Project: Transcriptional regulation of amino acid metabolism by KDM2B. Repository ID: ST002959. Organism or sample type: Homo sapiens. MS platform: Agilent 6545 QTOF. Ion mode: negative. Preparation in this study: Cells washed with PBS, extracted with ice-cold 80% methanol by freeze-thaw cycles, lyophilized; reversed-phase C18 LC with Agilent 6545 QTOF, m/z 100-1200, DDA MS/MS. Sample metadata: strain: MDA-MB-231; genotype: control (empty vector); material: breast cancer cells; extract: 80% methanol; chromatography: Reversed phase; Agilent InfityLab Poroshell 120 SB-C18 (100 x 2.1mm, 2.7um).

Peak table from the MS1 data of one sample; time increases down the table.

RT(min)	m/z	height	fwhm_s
4.53	318.0287	1.6e5	5
4.53	280.0761	1.0e5	4
4.53	306.9916	8.8e4	5
4.53	241.0103	6.8e4	42
4.53	226.0884	6.7e4	4
4.53	490.1256	6.4e4	4
4.53	314.1357	6.3e4	4
4.53	331.1172	6.0e4	5
4.53	290.1051	5.2e4	4
4.53	769.0186	4.4e4	4
4.53	403.9453	3.9e4	6
4.53	272.0229	3.8e4	5
4.53	526.1026	3.8e4	3
4.54	302.1055	3.3e5	4
4.54	276.0617	3.1e5	5
4.54	342.9684	2.9e5	4
4.54	88.0389	2.2e5	4
4.54	344.9656	1.9e5	4
4.54	243.1027	1.4e5	4
4.54	264.1089	1.4e5	5
4.54	348.0614	1.3e5	5
4.54	471.1964	1.1e5	3
4.54	288.1071	1.0e5	4
4.54	444.2032	1.0e5	3
4.54	193.8146	8.0e4	46
4.54	320.1156	7.9e4	4
4.54	301.1086	7.3e4	4
4.54	98.9476	7.1e4	3
4.54	294.1196	6.1e4	4
4.54	470.1994	6.1e4	4
4.54	198.8075	4.4e4	11
4.54	521.1653	4.3e4	4
4.54	463.2107	4.3e4	3
4.54	322.0949	4.0e4	4
4.55	344.1467	1.6e5	4
4.55	317.0204	8.8e4	5
4.55	308.0988	6.3e4	5
4.55	376.9499	4.5e4	4
4.55	196.8102	3.9e4	7
4.56	464.2250	1.8e5	3
4.56	404.9412	1.4e5	6
4.56	406.9380	1.3e5	6
4.56	103.0386	7.4e4	4
4.56	93.0064	5.8e4	6
4.56	259.0004	5.6e4	5
4.56	652.2125	5.4e4	3
4.56	196.0344	4.2e4	166
4.57	116.0339	1.3e5	87
4.57	372.1408	7.6e4	4
4.57	130.0860	6.9e4	4
4.58	227.1031	1.7e5	4
4.58	117.0179	1.4e5	63
4.58	306.0763	9.3e4	9
4.59	360.0868	1.6e5	3
4.61	186.0763	5.6e4	6
4.63	146.0255	6.4e4	26
4.63	279.0840	4.5e4	3
4.65	380.1830	1.4e5	4
4.65	130.0496	5.0e4	66
4.67	306.0763	5.5e4	3
4.67	220.0977	4.5e4	2
4.67	259.0013	4.1e4	5
4.68	161.0445	2.1e5	5
4.68	197.0563	1.0e5	5
4.69	185.0561	1.9e5	6
4.69	357.0899	1.4e5	4
4.69	267.0210	6.7e4	5
4.69	229.1554	6.2e4	4
4.69	177.8437	5.7e4	24
4.71	303.0651	9.3e4	4
4.72	102.9553	9.3e4	25
4.73	233.0963	2.2e5	4
4.73	92.9265	6.0e4	46
4.73	364.1520	4.2e4	4
4.74	481.1080	1.1e5	4
4.78	223.8483	1.1e5	23
4.78	205.8390	7.3e4	25
4.78	206.0485	3.9e4	5
4.78	221.8510	1.1e5	23
4.78	179.8407	5.3e4	23
4.79	192.0329	3.8e4	5
4.81	432.1081	6.7e4	7
4.82	229.8817	7.4e4	24
4.83	204.0871	3.6e5	4
4.83	149.0267	1.3e5	4
4.84	133.0301	1.0e5	277
4.84	822.4025	4.6e4	4
4.84	170.8321	4.5e4	45
4.85	194.0348	2.1e5	220
4.87	305.0819	1.9e5	4
4.87	258.1458	1.6e5	4
4.87	203.0338	6.3e4	23
4.87	385.2570	3.8e4	4
4.89	309.1131	6.7e4	4
4.89	99.0073	5.6e4	42
4.89	314.0915	3.9e4	3
4.90	295.0964	1.2e5	4
4.91	232.0643	6.0e4	6
4.92	382.1009	1.5e5	4
4.92	502.2521	1.0e5	4
4.92	164.0240	4.4e4	99
4.93	248.0245	3.9e4	24
4.94	390.1349	4.2e4	6
4.95	491.1828	5.2e4	4
4.98	143.0701	1.7e5	5
4.98	187.0602	1.5e5	6
4.98	434.2138	4.5e4	4
4.98	421.1724	4.1e4	4
4.99	231.0658	1.3e5	2
4.99	230.0694	1.1e5	4
4.99	229.0716	4.4e4	11
5.02	365.1358	1.7e5	5
5.02	220.0292	7.4e4	24
5.02	189.0180	6.5e4	58
5.02	401.1121	4.2e4	5
5.02	445.1282	3.8e4	3
5.02	411.1407	3.8e4	5
5.03	261.0416	3.1e5	8
5.03	349.0133	2.4e5	5
5.03	429.1543	2.2e5	4
5.03	231.0868	1.3e5	5
5.03	333.0402	1.1e5	5
5.03	144.0654	1.1e5	3
5.03	301.0598	9.9e4	4
5.03	507.0963	6.7e4	4
5.03	394.0101	6.5e4	5
5.03	103.0386	6.3e4	2
5.03	279.0209	6.1e4	3
5.03	443.1483	5.4e4	4
5.03	338.9836	5.3e4	5
5.03	287.0445	5.3e4	5
5.03	142.0650	5.1e4	4
5.03	188.0215	5.0e4	31
5.03	354.5357	4.8e4	4
5.03	611.2624	4.5e4	2
5.03	497.0691	4.4e4	4
5.03	665.1824	4.0e4	3
5.03	491.1261	3.8e4	3
5.04	221.0923	1.4e5	3
5.04	190.0178	9.7e4	6
5.04	248.0412	6.9e4	8
5.04	235.0221	6.8e4	32
5.04	233.0301	4.0e4	58
5.05	234.0254	9.3e4	65
5.06	337.1039	6.1e4	4
5.08	364.1521	8.8e4	4
5.09	268.0829	7.3e4	3
5.10	199.8043	3.8e5	34
5.10	201.8014	8.5e4	33
5.10	401.1683	8.0e4	4
5.10	316.1512	5.2e4	5
5.11	293.1506	1.6e5	3
5.11	205.8390	6.1e4	34
5.11	193.8146	4.3e4	34
5.14	145.0301	2.8e5	64
5.15	229.1554	1.7e5	4
5.20	232.0644	4.8e4	10
5.20	345.1783	1.2e5	4
5.20	249.0379	7.3e4	4
5.20	390.1345	6.0e4	4
5.20	295.0605	4.6e4	4
5.20	305.9153	4.4e4	4
5.23	171.0111	5.4e4	3
5.24	309.1131	6.7e4	4
5.24	318.1670	6.0e4	4
5.24	301.0961	4.8e4	4
5.27	504.2141	6.6e4	5
5.29	158.0810	9.6e4	5
5.29	319.0965	8.2e4	4
5.29	179.8407	5.8e4	30
5.30	221.8510	1.1e5	31
5.30	693.7253	5.3e4	4
5.30	248.0244	4.4e4	16
5.30	182.8957	3.9e4	26
5.31	227.1030	1.7e5	4
5.31	99.0436	1.2e5	4
5.31	143.0339	6.1e4	2
5.31	127.0388	4.5e4	8
5.37	102.9553	9.1e4	43
5.37	329.0910	4.3e4	4
5.38	188.0376	1.4e5	4
5.38	350.8962	9.1e4	4
5.38	302.1354	5.8e4	5
5.38	142.0497	5.8e4	5
5.38	258.0416	5.7e4	4
5.38	226.0307	5.4e4	4
5.38	148.0425	3.8e4	4
5.39	248.0414	4.1e4	4
5.40	422.1929	1.0e5	3
5.40	206.0487	5.9e4	6
5.40	542.2617	4.0e4	4
5.43	248.0245	5.5e4	11
5.44	308.1347	4.6e4	3
5.45	291.0988	1.4e5	4
5.46	93.0064	4.3e4	13
5.47	411.1894	1.3e5	5
5.47	330.1676	9.5e4	4
5.48	222.0769	3.8e4	5
5.52	275.1040	4.3e4	3
5.53	158.9774	7.1e4	11
5.54	157.0497	1.8e5	10
5.58	235.0220	6.0e4	32
5.58	250.0755	4.6e4	5
5.58	388.1729	4.4e4	5
5.58	158.0810	2.9e5	4
5.58	300.9037	1.9e5	5
5.58	260.0456	7.0e4	45
5.58	171.0653	5.4e4	82
5.60	98.0597	1.9e5	4
5.60	265.1327	1.5e5	4
5.60	178.0335	8.6e4	5
5.60	336.8806	4.2e4	5
5.60	338.8774	4.0e4	5
5.61	267.0812	1.1e5	4
5.63	188.0216	4.1e4	22
5.65	296.0822	1.3e5	4
5.65	215.0556	4.2e4	14
5.65	179.0168	3.9e4	30
5.66	290.1145	3.8e4	4
5.68	248.0414	5.0e4	12
5.68	726.2145	4.1e4	4
5.69	293.1506	8.7e4	4
5.69	279.0983	3.8e4	3
5.70	144.0653	3.7e5	6
5.70	125.0596	4.0e4	11
5.71	252.0879	1.3e5	4
5.71	427.1247	8.0e4	4
5.71	98.0233	7.5e4	407
5.71	248.0245	5.2e4	8
5.73	500.2058	5.7e4	4
5.73	92.9265	4.6e4	16
5.74	99.0073	5.7e4	190
5.75	180.8987	1.5e5	71
5.75	229.8817	7.9e4	71
5.75	146.9375	3.5e5	160
5.75	615.2093	4.4e4	4
5.76	192.9282	7.7e4	30
5.76	491.6452	5.3e4	5
5.77	143.0700	5.0e4	80
5.78	516.1765	1.0e5	4
5.78	419.2422	6.7e4	4
5.79	525.1659	3.5e5	4
5.79	136.9084	7.4e4	35
5.79	331.1408	6.8e4	4
5.79	188.9323	5.3e4	9
5.80	221.8510	1.1e5	27
5.80	275.1040	9.9e4	4
5.80	260.0456	7.6e4	14
5.80	380.1462	4.5e4	4
5.80	276.9860	4.1e4	3
5.80	132.8665	4.0e4	85
5.80	197.0423	2.8e5	6
5.80	274.9862	2.3e5	6
5.80	235.0795	1.7e5	5
5.80	187.0135	1.1e5	5
5.80	164.8349	8.8e4	3
5.80	177.8438	6.6e4	35
5.80	248.0416	5.4e4	8
5.80	291.8942	4.4e4	5
5.80	281.1002	4.1e4	4
5.80	289.8977	3.8e4	5
5.81	264.9570	6.6e4	5
5.82	85.0644	5.0e4	6
5.86	188.0920	2.7e5	4
5.86	144.0338	4.8e4	46
5.86	426.1347	3.8e4	4
5.89	343.0965	4.9e4	3
5.90	215.0818	9.8e4	3
5.90	182.8957	5.1e4	20
5.91	328.1512	4.6e4	4
5.93	245.1030	1.6e5	44
5.93	220.0292	7.2e4	31
5.95	127.0751	5.3e4	52
5.95	255.0875	4.6e4	13
5.96	131.0336	7.0e4	18
5.97	220.0644	2.1e5	4
5.98	199.0716	5.0e4	5
5.98	332.1254	4.3e4	4
6.00	248.0244	5.7e4	3
6.01	525.1658	3.6e5	4
6.02	93.0065	4.7e4	13
6.03	642.3213	1.3e5	4
6.03	225.0876	5.2e4	6
6.03	452.1674	4.0e4	4
6.06	336.1564	2.1e5	4
6.07	422.1579	9.8e4	4
6.09	382.5511	2.8e5	104
6.09	318.1092	8.3e4	4
6.10	245.1032	1.5e5	13
6.11	189.0181	5.7e4	54
6.12	190.0178	6.4e4	194
6.13	169.9907	1.8e5	4
6.13	126.0005	1.1e5	4
6.13	383.0520	7.9e4	89
6.13	221.9465	6.4e4	10
6.14	261.0418	3.0e5	36
6.14	235.0220	7.1e4	17
6.14	248.0245	5.2e4	5
6.14	352.1612	3.8e4	4
6.15	229.0716	3.8e4	44
6.16	293.1506	2.3e5	3
6.17	327.1346	8.6e4	3
6.17	199.0716	4.1e4	5
6.19	93.0065	4.5e4	5
6.20	356.1830	6.8e4	4
6.21	145.0495	1.7e5	2
6.21	193.0157	4.5e4	12
6.22	235.0799	1.6e5	5
6.22	274.9861	1.3e5	5
6.22	187.0134	9.4e4	6
6.22	281.1004	4.9e4	4
6.22	264.9569	3.9e4	3
6.23	197.0426	2.8e5	6
6.24	411.1269	9.2e4	4
6.26	293.1148	3.6e5	4
6.27	201.0761	1.0e5	53
6.29	905.4754	1.6e5	4
6.30	221.9464	6.7e4	198
6.33	462.1142	4.8e4	4
6.34	407.1933	3.8e5	4
6.34	248.0415	6.1e4	27
6.34	443.1703	4.8e4	4
6.35	232.0465	5.2e4	34
6.35	233.0428	4.5e4	37
6.36	287.1251	9.6e4	4
6.36	192.9283	4.7e4	6
6.40	93.0065	5.1e4	32
6.40	172.0970	4.0e4	5
6.41	299.1171	5.7e4	4
6.41	477.1664	3.8e4	3
6.42	346.1290	5.4e4	3
6.42	345.1327	4.2e4	3
6.44	164.9263	1.2e5	50
6.44	193.0157	4.5e4	11
6.44	166.9232	4.2e4	354
6.44	248.0416	6.2e4	3
6.44	188.0216	4.4e4	45
6.47	243.0874	6.7e4	57
6.50	699.3210	1.4e5	5
6.50	339.1022	1.0e5	5
6.51	101.0230	1.5e5	309
6.52	390.1681	3.1e5	4
6.53	500.3092	1.8e5	4
6.54	302.1515	2.5e5	4
6.56	295.1120	1.2e5	4
6.57	599.3520	7.2e4	3
6.58	784.1508	3.4e5	12
6.58	376.1184	3.9e4	4
6.59	630.7864	1.2e5	4
6.59	192.9283	4.7e4	60
6.62	356.0922	1.4e5	4
6.64	309.1131	1.1e5	4
6.64	358.1984	4.8e4	4
6.67	331.1401	5.8e4	43
6.68	364.1882	5.0e4	3
6.68	428.2512	4.9e4	4
6.69	706.2182	1.1e5	4
6.69	228.0427	9.0e4	4
6.69	352.9077	3.8e4	4
6.70	812.3232	1.1e5	4
6.70	290.1249	4.6e4	4
6.70	254.0670	4.6e4	32
6.73	316.1872	7.6e4	5
6.73	389.1872	4.0e4	4
6.74	163.0389	1.6e5	9
6.74	279.1479	5.0e4	4
6.74	396.1870	4.1e4	4
6.75	680.3163	1.1e5	4
6.76	131.0336	7.7e4	10
6.77	402.1340	4.1e4	4
6.79	231.0500	4.0e4	10
6.80	363.1119	1.2e5	4
6.80	170.8321	5.7e4	159
6.80	158.0108	4.4e4	70
6.81	687.3269	4.9e4	4
6.81	92.9942	4.7e4	7
6.83	309.1131	1.1e5	4
6.85	154.0133	5.3e4	5
6.86	200.0381	4.0e4	4
6.90	330.1675	4.0e4	4
6.91	270.0255	9.2e4	6
6.95	487.1958	1.0e5	4
6.95	244.0284	6.5e4	5
6.95	143.0701	4.9e4	29
6.95	342.1674	4.5e4	8
6.96	215.0922	3.2e5	41
6.96	472.2416	7.5e4	4
6.96	235.0222	7.0e4	86
6.97	241.1189	2.2e5	5
6.99	759.3901	4.8e4	5
7.00	229.1077	1.1e5	37
7.01	704.3438	4.0e4	4
7.02	185.0268	2.3e5	11
7.02	470.2623	4.1e4	4
7.03	179.0340	3.9e4	5
7.05	300.1933	3.0e5	4
7.05	505.1981	1.4e5	5
7.05	158.0810	1.1e5	5
7.05	385.2462	6.7e4	4
7.08	362.1761	2.5e5	4
